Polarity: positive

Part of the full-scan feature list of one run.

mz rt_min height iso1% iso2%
169.037 0.56 3.5e4 - -
201.007 0.56 2.9e4 - -
204.126 0.56 5.0e5 7 -
113.964 0.56 2.5e4 6 -
134.119 0.57 2.5e4 - -
123.056 0.57 9.3e5 4 -
133.033 0.58 1.4e5 - -
150.059 0.58 5.7e4 5 -
159.030 0.60 1.6e5 5 -
137.048 0.60 3.2e6 7 -
220.999 0.60 1.0e5 7 -
119.035 0.60 6.6e4 - -
137.320 0.60 5.4e4 - -
153.041 0.68 2.6e5 5 -
348.072 0.68 1.5e5 9 1
136.062 0.68 2.4e4 - -
248.149 0.74 2.9e4 11 -
202.180 0.76 8.6e4 10 -
141.959 0.76 2.6e4 - -
152.058 0.83 5.8e4 - -
261.057 0.83 3.3e4 8 -
267.059 0.84 5.5e4 9 -
123.046 0.86 1.5e5 6 -
119.050 0.86 1.2e5 7 -
147.046 0.86 9.8e4 8 1
136.078 0.86 3.7e5 - -
165.057 0.86 2.7e5 7 -
182.081 0.86 2.2e5 8 -
95.050 0.86 3.6e4 6 -
91.055 0.86 3.4e4 7 -
266.033 0.87 3.2e4 - -
132.102 0.92 2.5e4 7 -
132.102 1.00 6.9e4 7 -
216.056 1.00 6.1e4 7 -
86.098 1.00 4.0e4 4 -
84.960 1.02 8.3e5 - -
214.920 1.02 8.2e5 4 -
344.880 1.02 1.5e5 - -
298.045 1.02 8.4e4 - -
152.056 1.47 5.6e4 6 -
353.041 1.47 2.5e4 13 -
137.047 1.48 5.4e5 4 -
559.150 1.48 1.7e5 18 3
307.045 1.48 9.5e4 - -
291.070 1.48 3.0e5 9 1
214.920 1.52 8.4e5 - -
84.960 1.52 7.8e5 1 -
344.880 1.52 1.6e5 - -
298.045 1.52 8.6e4 - -
279.097 1.52 5.1e4 - -
214.090 1.53 5.9e4 - -
143.998 1.72 1.0e5 - -
125.987 1.77 1.3e5 - -
346.033 1.87 2.4e4 24 -
120.082 1.90 2.6e6 11 -
103.055 1.90 5.3e5 6 -
166.088 1.90 4.3e5 8 1
118.066 1.90 6.1e4 - -
120.338 1.90 4.2e4 - -
369.112 1.90 3.9e4 16 -
149.061 1.90 3.0e4 10 -
102.047 1.90 2.7e4 - -
95.050 1.91 6.1e4 6 -
250.038 1.91 5.4e4 10 -
320.096 1.93 6.2e4 10 -
367.150 1.93 5.1e4 16 -
357.248 1.93 4.3e4 15 -
244.165 1.95 5.1e4 12 -
488.235 1.97 4.4e4 18 -
509.222 1.99 3.5e4 44 -
487.241 1.99 2.8e4 45 -
364.877 2.01 2.2e5 51 -
546.807 2.01 3.9e4 16 -
214.920 2.02 8.4e5 4 -
84.960 2.02 7.6e5 - -
344.880 2.02 1.5e5 - -
298.045 2.02 6.5e4 - -
241.981 2.02 3.1e4 - -
219.135 2.03 2.4e4 - -
295.130 2.07 1.3e5 12 -
360.201 2.08 5.6e4 57 -
217.104 2.11 1.2e5 - -
279.171 2.11 5.2e4 28 -
220.117 2.11 4.8e4 - -
230.141 2.12 5.7e4 11 -
233.149 2.13 2.8e4 - -
247.128 2.15 4.0e4 9 -
450.261 2.15 2.9e4 42 -
120.080 2.16 2.7e4 9 -
243.133 2.18 6.2e4 10 -
408.885 2.19 9.9e4 57 -
232.157 2.22 1.7e5 - -
297.169 2.22 6.3e4 29 -
417.244 2.22 6.1e4 16 -
365.213 2.23 7.8e4 33 -
391.230 2.26 1.4e5 55 -
586.341 2.26 3.1e4 50 -
520.275 2.27 2.6e4 54 -
347.187 2.27 2.4e4 53 -
229.155 2.27 2.4e4 - -
253.118 2.28 3.0e4 11 -
261.130 2.30 6.4e4 9 -
298.097 2.30 5.2e4 13 -
365.744 2.30 3.2e4 32 -
375.188 2.31 2.7e4 - -
146.060 2.33 2.5e5 7 -
144.081 2.33 1.3e5 8 -
170.060 2.33 5.1e4 11 -
205.097 2.33 4.8e4 13 -
485.356 2.33 3.3e4 24 -
159.092 2.33 3.2e4 - -
188.318 2.33 2.6e4 - -
117.058 2.33 2.6e4 - -
188.071 2.34 1.6e6 9 1
118.066 2.34 1.2e5 7 -
143.073 2.34 3.1e4 - -
132.081 2.34 2.5e4 12 -
664.972 2.34 2.4e4 95 -
414.907 2.35 3.6e4 68 -
416.250 2.35 2.7e4 44 -
734.300 2.37 3.6e4 26 9
386.628 2.37 2.8e4 36 -
143.996 2.38 3.8e4 - -
437.261 2.40 1.9e5 38 -
437.570 2.42 3.8e4 66 -
655.850 2.42 3.0e4 68 -
329.693 2.42 2.7e4 36 -
293.701 2.43 2.9e4 30 -
305.157 2.44 4.1e4 11 -
372.459 2.45 1.3e5 31 -
496.278 2.45 1.2e5 79 -
372.712 2.45 9.7e4 - -
403.886 2.45 5.5e4 61 -
605.326 2.45 3.6e4 57 -
333.878 2.49 4.2e4 51 -
500.313 2.49 2.4e4 56 -
522.289 2.50 1.1e5 47 -
438.913 2.51 2.4e4 66 -
269.126 2.51 4.2e4 - -
214.920 2.52 9.2e5 - -
84.960 2.52 7.8e5 - -
349.183 2.56 3.8e4 - -
463.910 2.58 8.0e4 69 -
710.221 2.60 3.8e4 - -
709.937 2.61 5.1e4 - -
710.078 2.61 5.1e4 - -
709.795 2.61 3.7e4 7 -
828.091 2.61 3.5e4 - -
827.921 2.61 2.5e4 147 -
828.425 2.61 2.4e4 - -
710.362 2.61 2.4e4 - -
316.212 2.61 1.0e5 14 -
652.804 2.61 3.1e4 67 -
745.418 2.62 2.8e4 29 -
461.753 2.64 2.9e4 49 -
402.698 2.65 8.6e4 41 -
494.774 2.65 2.8e4 12 -
305.166 2.66 4.1e4 29 -
494.269 2.67 5.4e4 - -
494.021 2.67 5.0e4 59 -
658.356 2.67 2.7e4 94 -
465.256 2.69 2.9e4 47 -
617.361 2.69 1.2e5 23 5
758.970 2.71 3.5e4 - -
758.772 2.71 3.4e4 12 -
759.172 2.71 2.7e4 - -
461.266 2.71 2.5e4 - -
461.014 2.71 2.4e4 59 -
516.308 2.72 7.7e4 50 -
578.803 2.73 2.7e4 61 -
619.300 2.73 2.6e4 85 -
394.876 2.74 2.6e4 63 -
413.882 2.74 7.6e4 63 -
620.318 2.74 3.1e4 66 -
874.414 2.75 9.3e4 35 9
456.684 2.75 8.9e4 39 -
278.116 2.75 4.1e4 - -
278.119 2.75 4.3e4 - -
397.227 2.78 3.5e4 41 -
456.237 2.78 2.9e4 - -
456.483 2.78 2.8e4 - -
472.775 2.80 2.7e4 44 -
530.756 2.81 2.7e4 59 -
711.308 2.81 3.7e4 66 -
498.945 2.84 4.9e4 77 -
416.259 2.84 3.3e4 73 -
747.909 2.84 2.5e4 78 -
565.603 2.86 2.4e4 90 -
501.603 2.87 3.6e4 78 -
452.278 2.89 3.7e4 45 -
577.553 2.89 4.1e4 39 -
577.802 2.89 3.1e4 - -
577.299 2.90 2.7e4 - -
462.742 2.90 4.6e4 45 -
374.227 2.98 2.7e4 - -
666.347 2.99 6.9e4 - -
666.546 2.99 6.2e4 - -
666.747 2.99 4.3e4 - -
666.146 2.99 3.6e4 - -
555.458 2.99 3.1e4 51 -
555.623 2.99 2.7e4 - -
214.920 3.02 9.3e5 - -
84.960 3.02 7.7e5 - -
666.945 3.03 2.5e4 - -
517.749 3.03 2.4e4 49 -
520.267 3.06 5.0e5 87 -
779.895 3.06 1.6e5 82 -
532.916 3.06 7.2e4 83 -
399.940 3.06 5.3e4 41 -
798.867 3.06 2.9e4 76 -
646.841 3.06 2.6e4 76 -
400.194 3.06 4.9e4 - -
515.420 3.07 2.7e4 27 -
481.234 3.08 6.3e4 75 -
556.990 3.09 4.4e4 96 -
491.258 3.09 2.6e4 85 -
627.661 3.09 2.4e4 12 -
627.328 3.09 2.4e4 95 -
541.286 3.10 3.0e4 60 -
539.298 3.10 7.4e4 81 -
497.211 3.11 2.5e4 77 -
726.337 3.12 1.0e5 80 -
451.217 3.12 5.0e4 - -
470.761 3.12 2.2e5 53 -
506.517 3.12 8.4e4 - -
506.267 3.12 7.7e4 68 -
674.689 3.12 4.0e4 112 -
612.323 3.15 6.8e4 66 -
182.189 3.17 1.4e5 12 -
464.284 3.18 3.3e4 56 -
569.272 3.18 3.0e4 99 -
450.039 3.25 5.2e4 15 11
339.046 3.26 4.4e4 17 9
215.048 3.26 2.8e4 11 -
677.328 3.30 4.8e4 66 -
677.825 3.30 2.9e4 48 -
299.108 3.30 4.3e4 11 -
769.432 3.32 2.9e4 - -
769.249 3.33 4.8e4 - -
705.143 3.33 4.4e4 - -
705.310 3.33 3.7e4 - -
845.967 3.33 3.3e4 - -
846.069 3.33 3.1e4 - -
846.169 3.34 3.0e4 - -
942.394 3.37 3.1e4 89 -
771.420 3.44 2.7e4 33 11
638.015 3.46 5.5e4 98 -
573.279 3.47 3.4e4 55 -
214.920 3.52 8.2e5 4 -
84.960 3.52 7.6e5 - -
298.045 3.52 3.9e4 - -
218.212 3.54 8.5e4 10 -
678.775 3.56 3.5e4 - -
678.576 3.56 3.3e4 7 -
847.964 3.56 2.9e4 60 -
848.214 3.56 2.7e4 - -
196.171 3.58 7.4e4 - -
613.341 3.60 2.5e4 63 -
695.881 3.60 8.6e4 69 -
706.872 3.60 4.4e4 81 -
476.907 3.60 4.1e4 77 -
714.854 3.60 3.5e4 70 -
733.072 3.61 2.7e4 109 -
233.077 3.62 5.2e4 10 -
385.147 3.79 2.4e4 14 -
196.170 3.84 8.0e4 - -
214.920 4.01 8.0e5 - -
84.960 4.01 7.2e5 - -
298.045 4.01 3.2e4 - -
246.244 4.27 1.4e5 - -
435.167 4.27 1.3e5 16 49
187.127 4.27 6.5e4 9 -
261.110 4.32 3.4e4 - -
261.110 4.40 9.3e4 11 -
246.151 4.40 3.3e4 12 -
214.920 4.51 7.8e5 3 -
84.960 4.51 6.7e5 - -
158.154 4.66 8.8e4 8 -
225.195 4.72 4.2e4 12 -
274.273 4.89 4.2e5 14 1
299.183 4.90 2.6e4 13 -
142.976 4.92 2.9e4 - -
290.267 4.95 7.9e4 14 2
214.920 5.01 7.9e5 4 -
84.960 5.01 6.9e5 - -
186.925 5.01 1.6e5 - -
298.046 5.01 2.9e4 - -
362.891 5.01 2.4e4 - -
125.987 5.02 1.7e5 - -
200.239 5.06 1.3e5 11 -
97.992 5.08 3.7e4 - -
288.291 5.09 4.2e4 16 -
491.228 5.11 3.6e4 20 50
215.158 5.11 3.1e4 - -
242.285 5.12 2.0e5 13 -
254.249 5.14 7.5e4 14 -
280.263 5.32 7.6e4 17 -
387.322 5.33 3.8e4 19 -
268.264 5.43 2.4e4 15 -
459.245 5.45 5.9e5 18 2
475.221 5.45 1.2e5 17 7
459.465 5.45 2.6e4 - -
288.200 5.47 4.0e4 14 -
413.337 5.49 5.5e4 22 3
302.305 5.50 3.7e4 16 -
214.920 5.51 7.9e5 4 -
84.960 5.51 6.6e5 - -
298.046 5.51 3.0e4 - -
288.200 5.57 6.3e4 15 4
354.284 5.61 8.5e4 15 2
359.239 5.61 6.9e4 15 -
337.105 5.62 7.0e4 17 2
468.310 5.62 6.2e4 19 3
228.270 5.69 5.7e4 13 -
284.295 5.72 1.1e5 13 -
322.270 5.72 6.6e4 16 2
266.284 5.72 4.1e4 13 -
252.269 5.72 3.8e4 15 -
282.583 5.72 3.8e4 10 -
282.281 5.73 2.0e6 15 -
300.292 5.73 1.7e5 15 2
264.268 5.73 2.8e4 - -
289.143 5.74 4.4e4 12 -
452.278 5.77 8.1e4 16 2
494.325 5.80 2.5e5 19 3
266.641 5.80 4.3e4 27 -
104.107 5.80 3.6e4 4 -
372.309 5.82 7.3e4 17 4
299.221 5.84 1.0e5 14 2
343.245 5.85 2.7e4 15 -
302.305 5.88 4.0e4 17 -
520.341 5.91 6.9e4 22 4
544.338 5.92 3.2e4 25 -
482.322 5.96 4.0e4 19 3
398.325 5.97 7.7e4 20 -
478.294 5.99 1.0e5 19 3
502.292 5.99 9.5e4 21 10
214.920 6.01 7.8e5 4 -
84.960 6.01 6.4e5 - -
542.322 6.02 8.9e4 21 -
566.320 6.02 2.6e4 19 -
604.293 6.02 2.5e4 25 6
520.341 6.02 7.5e5 20 2
544.341 6.02 2.1e5 22 3
279.650 6.02 1.1e5 26 -
104.107 6.02 8.2e4 4 -
291.646 6.02 3.7e4 28 -
520.573 6.02 3.0e4 - -
448.342 6.10 3.6e4 24 4
435.287 6.12 4.4e4 - -
235.169 6.12 2.8e4 14 -
424.342 6.12 2.8e5 21 2
286.310 6.16 3.0e4 17 -
496.339 6.17 3.8e5 17 2
267.648 6.17 5.3e4 23 -
518.322 6.17 5.2e4 19 -
104.107 6.17 3.9e4 5 -
504.307 6.24 2.8e4 21 -
546.353 6.26 9.0e4 24 -
752.515 6.26 6.1e4 35 8
269.210 6.27 1.1e5 12 -
313.236 6.27 4.7e5 12 1
291.252 6.27 3.8e4 14 -
357.260 6.28 5.7e4 15 -
246.623 6.28 4.8e4 22 -
335.279 6.28 4.0e4 - -
492.241 6.28 3.3e4 18 -
713.442 6.28 2.5e4 34 8
454.295 6.28 5.3e5 16 2
708.487 6.28 1.6e5 32 6
436.285 6.28 4.9e4 17 2
476.274 6.28 4.8e4 18 -
664.463 6.29 2.5e5 30 5
669.418 6.30 4.4e4 27 5
494.291 6.30 3.4e4 44 -
450.357 6.30 3.1e4 26 -
496.343 6.31 4.3e6 39 4
518.322 6.31 1.4e6 19 2
267.648 6.31 7.1e5 22 -
496.567 6.31 3.3e5 21 -
515.317 6.31 1.8e5 48 -
580.292 6.31 1.5e5 - -
496.745 6.31 1.2e5 30 -
496.855 6.31 8.7e4 51 -
534.293 6.31 8.3e4 20 7
459.249 6.31 6.3e4 18 3
518.555 6.31 6.3e4 4 -
478.330 6.31 5.9e4 19 -
276.654 6.31 5.4e4 - -
309.625 6.31 4.3e4 29 -
597.282 6.31 3.1e4 26 5
497.963 6.31 3.0e4 - -
620.435 6.32 3.6e5 27 4
480.310 6.32 6.4e4 20 3
625.394 6.32 6.1e4 27 5
339.290 6.32 4.2e4 18 -
104.107 6.33 1.0e5 - -
576.409 6.33 4.7e5 25 4
581.367 6.33 8.3e4 26 4
522.355 6.34 2.5e5 20 3
